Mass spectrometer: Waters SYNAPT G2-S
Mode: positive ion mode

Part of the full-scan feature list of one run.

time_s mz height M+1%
896 580.288 4.8e2 -
896 373.131 4.5e2 -
896 432.101 4.2e2 -
896 423.155 4.0e2 -
898 843.732 6.1e2 -
898 240.060 6.0e2 -
898 265.022 5.9e2 -
898 252.120 5.3e2 -
898 371.223 4.8e2 -
898 371.094 4.3e2 -
898 707.120 4.0e2 -
899 838.779 9.7e2 -
899 837.232 7.0e2 -
899 135.079 7.0e2 -
899 353.128 5.5e2 -
899 401.132 4.8e2 -
899 186.081 4.1e2 -
900 251.037 6.3e2 -
900 228.102 6.1e2 -
900 832.676 5.7e2 61
900 343.011 4.7e2 -
900 306.302 4.5e2 -
900 824.743 4.4e2 -
900 801.233 4.1e2 -
901 277.115 6.9e2 -
901 377.097 5.7e2 -
901 180.061 5.4e2 -
901 253.224 5.3e2 -
901 702.525 5.3e2 -
901 291.990 4.3e2 -
902 301.067 7.7e2 -
902 817.662 7.5e2 -
902 319.125 4.9e2 -
902 124.074 4.7e2 -
902 331.096 4.7e2 -
902 667.579 4.3e2 -
902 488.198 4.2e2 -
902 316.117 4.0e2 -
903 387.090 6.1e2 -
903 614.475 6.1e2 -
